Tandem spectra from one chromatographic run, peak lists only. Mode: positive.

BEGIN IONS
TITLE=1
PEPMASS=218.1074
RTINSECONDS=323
218.1084 100
200.1108 12
176.9501 24
158.1535 12
END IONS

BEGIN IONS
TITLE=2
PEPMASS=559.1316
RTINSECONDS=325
559.1320 100
375.0890 1
374.1147 1
373.0978 3
372.1039 3
371.1076 1
358.0730 1
357.0668 5
356.0832 1
355.0796 1
303.0182 1
301.0600 2
299.0628 1
298.0877 1
297.0836 1
287.0026 1
277.0517 1
227.0310 1
225.0617 3
224.0641 1
223.0607 3
208.0460 1
END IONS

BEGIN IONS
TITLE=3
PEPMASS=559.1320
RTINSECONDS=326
559.1326 100
431.0943 1
427.3693 1
374.0791 2
373.1015 8
372.1041 4
371.1034 2
357.0715 4
356.0727 2
355.0704 1
301.0590 2
300.0593 1
299.0742 2
298.0730 1
287.0081 1
285.0123 1
283.0501 2
227.0420 2
226.0447 1
225.0457 3
224.0637 1
223.0654 5
END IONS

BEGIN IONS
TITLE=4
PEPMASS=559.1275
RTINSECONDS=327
559.1290 100
497.3812 3
447.1204 2
431.0865 2
412.0358 3
409.0299 3
404.9026 3
400.9927 2
374.0831 3
373.1013 5
371.0943 2
357.0690 3
355.0769 4
300.0683 4
283.0536 2
266.9853 2
228.0915 2
226.8358 3
226.0448 2
224.0618 4
223.0656 5
210.9621 2
END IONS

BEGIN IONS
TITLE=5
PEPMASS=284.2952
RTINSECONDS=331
284.2984 100
282.1745 3
279.9113 5
261.8928 11
259.8990 6
243.9127 5
243.8865 3
231.8635 3
221.8570 4
216.8971 4
215.8967 4
197.0737 5
189.1169 4
126.9670 4
END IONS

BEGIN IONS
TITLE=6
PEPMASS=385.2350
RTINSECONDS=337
385.2382 100
383.2771 21
339.3469 13
338.3452 6
321.3165 6
313.1023 6
311.1483 5
308.8510 4
294.9189 7
284.8149 6
240.2425 8
227.1455 6
192.9592 6
177.1175 6
125.0572 6
114.0070 10
86.0584 7
END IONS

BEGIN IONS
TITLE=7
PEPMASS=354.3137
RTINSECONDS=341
349.3002 7
332.3079 16
331.6789 8
331.3033 100
331.2528 12
315.2806 6
314.2857 9
313.2919 30
296.2831 10
295.2830 33
292.2682 6
217.2014 9
147.9604 7
132.0873 6
131.0820 6
117.0731 11
101.0389 7
97.0941 8
95.0140 7
83.0789 8
77.0015 11
75.0152 8
END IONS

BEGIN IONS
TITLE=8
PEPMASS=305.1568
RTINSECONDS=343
305.1574 100
303.2227 7
303.1665 6
282.9233 5
282.8968 5
280.8991 13
264.8833 4
264.1906 7
263.8981 5
262.8658 6
262.8340 5
252.8865 6
247.0947 6
223.8573 5
208.9148 6
193.9017 7
190.9870 6
154.9640 5
153.0044 7
113.0567 6
END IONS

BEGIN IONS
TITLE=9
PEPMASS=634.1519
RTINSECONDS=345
634.1493 100
452.1184 2
449.1069 2
448.1201 4
374.1016 7
373.1019 12
360.0304 3
359.0702 3
358.0734 5
357.0666 8
356.0708 7
301.0623 4
300.0651 4
299.0784 4
297.0878 3
287.0098 3
282.0431 2
268.9993 3
226.0601 5
225.0639 3
224.0640 3
216.1410 2
END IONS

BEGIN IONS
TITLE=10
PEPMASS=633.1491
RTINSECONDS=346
633.1508 100
617.0811 3
533.7018 3
448.1238 3
447.1116 5
374.0982 6
374.0753 3
373.0992 14
372.1046 8
371.1060 11
359.0315 4
358.0659 7
357.0679 11
355.0711 10
341.0082 3
301.0565 5
300.0636 3
267.7941 4
225.0435 4
224.0654 4
223.0661 8
91.0552 3
END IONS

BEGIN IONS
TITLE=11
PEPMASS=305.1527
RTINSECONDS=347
303.1805 42
303.1352 28
303.1038 86
301.9156 32
298.9098 100
285.1078 54
282.8872 33
280.9002 84
256.8252 39
252.9083 68
246.1595 33
235.9077 40
149.1046 39
138.9042 35
111.0323 49
END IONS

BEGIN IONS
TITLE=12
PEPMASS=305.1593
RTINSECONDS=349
305.1576 100
289.1405 5
287.0430 5
281.9026 5
280.8956 15
276.1265 6
252.8984 8
241.9699 5
236.9935 4
235.1376 5
234.8997 7
219.8701 5
213.8877 4
209.9584 5
200.9085 9
180.0824 7
END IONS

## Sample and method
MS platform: maXis
Sample: run type: blank
Project: DrugMetabolism
Keywords: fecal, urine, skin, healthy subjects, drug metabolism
